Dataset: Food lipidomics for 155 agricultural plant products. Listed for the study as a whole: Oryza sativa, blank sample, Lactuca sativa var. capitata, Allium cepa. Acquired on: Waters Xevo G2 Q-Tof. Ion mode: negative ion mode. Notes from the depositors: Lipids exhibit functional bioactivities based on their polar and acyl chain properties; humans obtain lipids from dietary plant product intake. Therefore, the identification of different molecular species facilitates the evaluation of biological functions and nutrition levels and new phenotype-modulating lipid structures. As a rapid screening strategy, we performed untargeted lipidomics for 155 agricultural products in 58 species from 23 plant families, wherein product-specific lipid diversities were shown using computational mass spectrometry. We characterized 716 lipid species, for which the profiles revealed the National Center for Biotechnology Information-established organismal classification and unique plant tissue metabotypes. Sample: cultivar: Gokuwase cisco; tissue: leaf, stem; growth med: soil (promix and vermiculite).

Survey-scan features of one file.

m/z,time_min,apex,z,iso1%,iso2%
210.950,1.87,3.8e2,-,-,-
144.882,1.87,3.2e2,-,-,-
168.887,1.87,2.4e2,-,-,-
551.301,1.88,3.0e2,-,-,-
142.886,1.88,1.7e2,-,-,-
219.850,1.88,2.8e2,-,-,-
182.923,1.89,3.3e2,-,-,-
210.948,1.89,3.0e2,-,-,-
187.864,1.90,5.5e2,-,-,-
561.329,1.90,4.2e2,-,-,-
320.714,1.90,2.3e2,-,-,-
541.336,1.90,1.8e2,-,-,-
341.061,1.90,3.8e2,-,-,-
142.881,1.91,2.4e2,-,-,-
144.878,1.92,1.9e2,-,-,-
168.884,1.92,1.7e2,-,-,-
109.040,1.92,6.2e2,-,-,-
197.808,1.92,3.2e2,-,-,-
452.278,1.92,6.0e2,-,-,-
160.842,1.92,4.9e2,-,-,-
180.927,1.92,3.9e2,-,-,-
137.034,1.92,2.9e2,-,-,-
134.867,1.93,2.5e2,-,-,-
106.044,1.93,2.2e2,-,-,-
485.285,1.94,3.0e2,-,-,-
252.990,1.95,2.1e2,-,-,-
298.998,1.95,1.9e2,-,-,-
170.877,1.95,1.5e2,-,-,-
219.847,1.95,2.5e2,-,-,-
143.865,1.96,2.8e2,-,-,-
160.845,1.96,4.1e2,-,-,-
137.009,1.96,2.8e2,-,-,-
313.965,1.96,1.7e2,-,-,-
452.275,1.97,2.7e2,-,-,-
629.374,1.97,1.8e2,-,-,-
144.883,1.98,3.2e2,-,-,-
162.842,1.98,5.9e2,-,-,-
182.920,1.98,3.9e2,-,-,-
219.845,1.98,3.0e2,-,-,-
671.465,1.98,2.0e2,-,-,-
197.804,1.98,3.7e2,-,-,-
320.723,1.98,1.9e2,-,-,-
182.838,1.98,1.6e2,-,-,-
123.057,1.99,2.3e2,-,-,-
180.921,1.99,3.6e2,-,-,-
132.865,1.99,2.0e2,-,-,-
695.463,1.99,1.6e2,-,-,-
187.864,2.00,5.7e2,-,-,-
210.951,2.00,2.9e2,-,-,-
255.824,2.01,1.9e2,-,-,-
438.096,2.01,1.7e2,-,-,-
413.075,2.01,3.7e2,-,-,-
219.848,2.02,3.0e2,-,-,-
103.040,2.03,6.4e2,-,-,-
411.081,2.03,3.4e2,-,-,-
659.414,2.03,3.0e2,-,-,-
189.859,2.04,2.9e2,-,-,-
164.839,2.04,1.9e2,-,-,-
695.470,2.05,2.5e2,-,-,-
221.843,2.07,4.0e2,-,-,-
141.870,2.07,3.8e2,-,-,-
168.887,2.07,2.4e2,-,-,-
142.882,2.07,2.1e2,-,-,-
136.048,2.07,2.1e2,-,-,-
197.808,2.08,5.3e2,-,-,-
693.454,2.08,2.5e2,-,-,-
164.836,2.08,2.6e2,-,-,-
671.468,2.08,1.7e2,-,-,-
655.210,2.08,3.6e2,1,55,-
261.890,2.08,2.2e2,-,-,-
537.329,2.09,3.2e2,-,-,-
113.000,2.09,2.2e2,-,-,-
219.846,2.09,4.2e2,-,-,-
160.842,2.10,6.8e2,-,-,-
320.719,2.10,3.8e2,-,-,-
109.041,2.10,6.8e2,-,-,-
187.864,2.11,6.3e2,-,-,-
182.922,2.11,4.3e2,-,-,-
657.398,2.11,2.5e2,-,-,-
162.838,2.11,5.5e2,-,-,-
180.920,2.11,2.9e2,-,-,-
134.866,2.11,2.2e2,-,-,-
132.868,2.11,2.0e2,-,-,-
252.999,2.11,1.7e2,-,-,-
195.812,2.12,4.7e2,-,-,-
180.926,2.12,2.9e2,-,-,-
322.714,2.12,2.3e2,-,-,-
142.883,2.12,2.0e2,-,-,-
627.376,2.13,2.9e2,-,-,-
221.838,2.13,1.5e2,-,-,-
189.857,2.14,3.9e2,-,-,-
123.056,2.14,2.7e2,-,-,-
550.355,2.15,5.1e2,-,-,-
769.458,2.15,2.2e2,-,-,-
662.335,2.15,5.4e2,-,-,-
656.393,2.15,4.2e2,-,-,-
673.258,2.15,3.7e2,1,54,-
180.916,2.15,1.9e2,-,-,-
601.357,2.16,2.0e2,-,-,-
678.366,2.16,1.5e2,-,-,-
627.365,2.17,4.9e2,-,-,-
144.882,2.17,2.5e2,-,-,-
1058.665,2.17,2.4e2,-,-,-
124.052,2.18,3.7e2,-,-,-
136.052,2.18,1.6e2,-,-,-
663.334,2.18,1.6e2,-,-,-
180.925,2.18,4.0e2,-,-,-
134.036,2.20,2.1e2,-,-,-
187.859,2.20,4.2e2,-,-,-
221.849,2.20,2.1e2,-,-,-
164.834,2.20,1.7e2,-,-,-
401.088,2.21,4.4e2,-,-,-
612.370,2.21,4.0e2,-,-,-
141.868,2.21,2.8e2,-,-,-
662.342,2.22,4.8e2,-,-,-
600.345,2.22,2.6e2,-,-,-
219.844,2.22,3.5e2,-,-,-
324.713,2.22,1.5e2,-,-,-
631.400,2.22,6.2e2,-,-,-
478.134,2.22,2.9e2,-,-,-
632.395,2.23,2.0e2,-,-,-
187.862,2.23,5.8e2,-,-,-
137.009,2.24,3.5e2,-,-,-
144.884,2.24,3.3e2,-,-,-
160.843,2.24,4.9e2,-,-,-
257.820,2.24,1.8e2,-,-,-
168.890,2.24,1.7e2,-,-,-
144.880,2.25,3.9e2,-,-,-
141.865,2.25,3.2e2,-,-,-
134.868,2.25,2.4e2,-,-,-
142.882,2.25,2.2e2,-,-,-
748.488,2.25,2.8e2,-,-,-
320.713,2.25,1.7e2,-,-,-
695.473,2.25,1.9e2,-,-,-
494.293,2.25,1.8e2,-,-,-
132.872,2.26,3.1e2,-,-,-
478.134,2.26,4.7e2,-,-,-
189.858,2.26,2.9e2,-,-,-
271.230,2.27,3.7e2,-,-,-
164.839,2.27,2.7e2,-,-,-
663.424,2.27,2.2e2,-,-,-
199.804,2.27,1.9e2,-,-,-
399.280,2.27,1.5e2,-,-,-
741.445,2.27,5.7e2,-,-,-
164.834,2.27,2.1e2,-,-,-
611.384,2.27,3.3e2,-,-,-
132.869,2.27,2.4e2,-,-,-
137.006,2.27,2.0e2,-,-,-
197.809,2.28,5.6e2,-,-,-
742.438,2.28,2.4e2,-,-,-
143.865,2.28,4.5e2,-,-,-
227.203,2.28,3.1e2,-,-,-
813.519,2.28,2.9e2,-,-,-
1013.551,2.28,1.7e2,-,-,-
478.141,2.29,2.8e2,-,-,-
693.456,2.29,2.2e2,-,-,-
180.924,2.29,2.2e2,-,-,-
186.859,2.29,1.6e2,-,-,-
189.862,2.29,1.6e2,-,-,-
109.040,2.30,6.7e2,-,-,-
764.482,2.30,2.5e2,-,-,-
141.869,2.30,3.6e2,-,-,-
844.508,2.30,2.2e2,-,-,-
812.507,2.31,4.7e2,-,-,-
743.414,2.31,6.5e2,-,-,-
210.953,2.31,2.8e2,-,-,-
821.436,2.32,2.2e2,-,-,-
143.862,2.32,2.1e2,-,-,-
180.923,2.32,3.1e2,-,-,-
868.433,2.32,1.8e2,-,-,-
134.863,2.32,1.7e2,-,-,-
144.885,2.33,2.5e2,-,-,-
746.461,2.33,4.3e2,-,-,-
693.443,2.33,4.0e2,-,-,-
219.845,2.33,3.1e2,-,-,-
130.038,2.33,1.9e2,-,-,-
773.450,2.33,1.5e2,-,-,-
610.372,2.33,3.3e2,-,-,-
672.469,2.33,3.0e2,-,-,-
696.468,2.33,1.7e2,-,-,-
629.384,2.34,4.1e2,-,-,-
318.720,2.34,3.9e2,-,-,-
300.232,2.34,2.6e2,-,-,-
195.810,2.34,6.6e2,-,-,-
109.043,2.34,4.6e2,-,-,-
743.426,2.34,4.0e2,1,57,-
189.856,2.34,2.6e2,-,-,-
257.823,2.35,3.2e2,-,-,-
195.814,2.35,3.8e2,-,-,-
688.427,2.35,3.1e2,-,-,-
199.809,2.35,2.6e2,-,-,-
164.839,2.35,2.4e2,-,-,-
689.412,2.35,2.4e2,-,-,-
677.421,2.35,5.4e2,-,-,-
109.041,2.36,6.8e2,-,-,-
197.811,2.36,5.8e2,-,-,-
137.009,2.36,3.9e2,-,-,-
1013.577,2.36,2.4e2,-,-,-
322.721,2.36,2.2e2,-,-,-
629.399,2.36,3.5e2,-,-,-
671.467,2.37,4.0e2,-,-,-
109.044,2.37,6.0e2,-,-,-
221.842,2.38,5.2e2,-,-,-
707.451,2.38,1.5e2,-,-,-
765.452,2.39,4.4e2,-,-,-
199.805,2.39,3.2e2,-,-,-
662.408,2.39,2.4e2,-,-,-
746.470,2.39,2.2e2,-,-,-
141.870,2.39,3.6e2,-,-,-
663.422,2.39,2.6e2,-,-,-
182.838,2.39,2.2e2,-,-,-
320.719,2.40,5.8e2,-,-,-
257.816,2.40,4.9e2,-,-,-
608.410,2.40,4.8e2,-,-,-
164.833,2.40,2.9e2,-,-,-
694.447,2.40,1.8e2,-,-,-
608.395,2.40,1.7e2,-,-,-
851.463,2.41,2.5e2,-,-,-
775.470,2.41,2.1e2,-,-,-
669.439,2.41,1.5e2,-,-,-
144.880,2.41,5.3e2,-,-,-
106.039,2.41,2.5e2,-,-,-
771.465,2.41,2.0e2,-,-,-
168.887,2.42,1.9e2,-,-,-
718.459,2.42,3.1e2,-,-,-
869.455,2.42,4.5e2,-,-,-
660.425,2.42,2.6e2,-,-,-
255.821,2.42,2.2e2,-,-,-
187.861,2.43,5.0e2,-,-,-
197.808,2.43,4.4e2,-,-,-
299.267,2.43,1.8e2,-,-,-
648.419,2.43,1.5e2,-,-,-
869.472,2.43,2.9e2,-,-,-
189.861,2.43,1.6e2,-,-,-
784.461,2.44,4.1e2,-,-,-
141.869,2.44,3.8e2,-,-,-
638.392,2.44,2.2e2,-,-,-
137.009,2.44,3.9e2,-,-,-
669.452,2.44,1.8e2,-,-,-
704.417,2.44,1.5e2,-,-,-
160.847,2.44,3.9e2,-,-,-
693.461,2.44,1.8e2,-,-,-
693.447,2.45,2.2e2,-,-,-
717.433,2.45,6.3e2,-,-,-
164.841,2.45,2.2e2,-,-,-
610.379,2.46,3.0e2,-,-,-
180.929,2.47,2.6e2,-,-,-
662.420,2.47,1.6e2,-,-,-
134.866,2.47,2.8e2,-,-,-
180.923,2.47,2.4e2,-,-,-
106.040,2.47,2.1e2,-,-,-
219.844,2.48,3.6e2,-,-,-
718.426,2.48,2.3e2,-,-,-
141.866,2.48,3.2e2,-,-,-
132.867,2.48,2.4e2,-,-,-
313.239,2.49,3.0e2,-,-,-
695.461,2.49,2.1e2,1,48,-
760.256,2.49,3.4e2,-,-,-
187.864,2.49,2.9e2,-,-,-
142.880,2.49,2.5e2,-,-,-
144.876,2.49,1.5e2,-,-,-
605.382,2.49,4.8e2,-,-,-
638.442,2.49,2.8e2,-,-,-
164.837,2.49,2.6e2,-,-,-
740.476,2.49,2.6e2,-,-,-
607.390,2.49,1.6e2,-,-,-
788.515,2.50,3.0e2,-,-,-
758.472,2.50,2.7e2,-,-,-
768.435,2.50,4.8e2,-,-,-
320.718,2.51,4.0e2,-,-,-
221.842,2.51,2.7e2,-,-,-
567.364,2.51,2.1e2,-,-,-
606.393,2.51,2.0e2,-,-,-
851.509,2.51,4.6e2,-,-,-
195.812,2.52,5.4e2,-,-,-
189.854,2.52,2.1e2,-,-,-
671.467,2.52,2.9e2,-,-,-
636.388,2.52,3.9e2,-,-,-
844.417,2.52,1.9e2,-,-,-
647.430,2.53,2.9e2,-,-,-
665.428,2.54,2.9e2,-,-,-
843.495,2.54,2.2e2,-,-,-
187.859,2.54,2.8e2,-,-,-
106.042,2.55,2.6e2,-,-,-
756.446,2.55,3.8e2,-,-,-
867.522,2.55,2.2e2,-,-,-
638.389,2.55,1.5e2,-,-,-
199.805,2.56,2.4e2,-,-,-
180.927,2.56,2.2e2,-,-,-
694.473,2.56,1.6e2,-,-,-
772.476,2.56,3.2e2,-,-,-
750.447,2.57,5.1e2,-,-,-
671.467,2.57,4.4e2,-,-,-
751.475,2.57,4.2e2,-,-,-
164.839,2.57,2.4e2,-,-,-
872.544,2.57,6.6e2,-,-,-
853.483,2.57,6.2e2,-,-,-
257.825,2.57,1.5e2,-,-,-
750.460,2.57,6.6e2,-,-,-
797.487,2.57,2.6e2,1,79,-
663.423,2.57,2.5e2,-,-,-
694.459,2.57,2.2e2,-,-,-
141.869,2.58,2.6e2,-,-,-
805.507,2.58,1.9e2,-,-,-
187.858,2.58,2.7e2,-,-,-
691.435,2.58,2.4e2,-,-,-
696.454,2.58,1.4e2,-,-,-
162.840,2.59,6.4e2,-,-,-
841.486,2.59,3.0e2,-,-,-
320.721,2.59,2.2e2,-,-,-
694.470,2.59,5.2e2,-,-,-
199.808,2.60,2.4e2,-,-,-
299.263,2.60,2.6e2,-,-,-
134.866,2.60,2.2e2,-,-,-
195.815,2.61,5.6e2,-,-,-
882.453,2.62,4.5e2,-,-,-
106.040,2.62,2.4e2,-,-,-
322.721,2.62,1.8e2,-,-,-
221.844,2.62,2.1e2,-,-,-
671.469,2.62,3.1e2,1,45,-
852.509,2.63,4.1e2,-,-,-
854.485,2.63,2.8e2,-,-,-
180.925,2.63,2.2e2,-,-,-
669.457,2.63,1.5e2,-,-,-
197.807,2.63,6.5e2,-,-,-
930.422,2.63,2.5e2,-,-,-
189.860,2.63,2.2e2,-,-,-
160.843,2.64,6.1e2,-,-,-
849.490,2.64,1.6e2,-,-,-
195.814,2.65,6.7e2,-,-,-
187.863,2.65,4.4e2,-,-,-
425.162,2.65,2.1e2,-,-,-
255.824,2.65,2.0e2,-,-,-
134.861,2.65,4.2e2,-,-,-
852.528,2.65,2.1e2,-,-,-
197.810,2.66,6.2e2,-,-,-
219.846,2.66,4.2e2,-,-,-
142.883,2.66,2.0e2,-,-,-
855.514,2.66,2.4e2,-,-,-
442.064,2.66,2.3e2,-,-,-
162.841,2.67,5.4e2,-,-,-
179.840,2.67,4.3e2,-,-,-
257.820,2.67,1.6e2,-,-,-
485.294,2.67,1.6e2,-,-,-
425.172,2.67,2.6e2,-,-,-
968.566,2.67,5.6e2,-,-,-
872.536,2.67,3.4e2,-,-,-
763.263,2.67,3.3e2,-,-,-
952.567,2.67,3.2e2,-,-,-
853.497,2.67,2.5e2,-,-,-
760.263,2.68,5.6e2,-,-,-
322.711,2.68,2.9e2,-,-,-
221.843,2.68,3.1e2,-,-,-
1013.563,2.69,6.6e2,-,-,-
635.393,2.69,5.8e2,1,51,-
951.569,2.69,6.6e2,-,-,-
987.546,2.69,6.4e2,-,-,-
714.434,2.69,4.4e2,-,-,-
1065.538,2.69,2.3e2,-,-,-
182.837,2.69,1.5e2,-,-,-
671.459,2.70,3.3e2,-,-,-
769.458,2.70,4.3e2,-,-,-
1015.580,2.70,4.1e2,-,-,-
761.262,2.70,3.4e2,-,-,-
1005.532,2.70,3.2e2,-,-,-
995.566,2.70,4.5e2,1,87,-
952.583,2.70,3.4e2,-,-,-
988.550,2.71,5.5e2,-,-,-
637.392,2.71,3.5e2,-,-,-
1051.529,2.71,2.7e2,-,-,-
1008.585,2.71,2.0e2,-,-,-
142.885,2.71,1.9e2,-,-,-
144.881,2.71,3.4e2,-,-,-
187.863,2.71,2.6e2,-,-,-
1030.557,2.71,2.3e2,-,-,-
999.571,2.71,2.0e2,-,-,-
769.475,2.72,2.1e2,-,-,-
1003.534,2.72,4.0e2,-,-,-
635.379,2.72,3.5e2,-,-,-
636.386,2.72,2.6e2,-,-,-
989.549,2.72,2.3e2,-,-,-
160.838,2.72,5.2e2,-,-,-
969.582,2.72,2.6e2,-,-,-
839.504,2.74,1.6e2,-,-,-
847.509,2.74,1.6e2,-,-,-
221.842,2.74,3.1e2,-,-,-
320.719,2.74,2.3e2,-,-,-
164.833,2.74,1.8e2,-,-,-
757.475,2.75,6.7e2,-,-,-
195.812,2.75,5.8e2,-,-,-
199.803,2.75,6.8e2,-,-,-
831.499,2.75,4.9e2,-,-,-
849.533,2.75,3.3e2,-,-,-
733.474,2.75,1.6e2,-,-,-
900.516,2.76,1.8e2,-,-,-
988.580,2.76,1.7e2,-,-,-
886.550,2.76,3.0e2,-,-,-
695.460,2.77,2.3e2,-,-,-
874.548,2.77,1.5e2,-,-,-
838.518,2.77,3.3e2,-,-,-
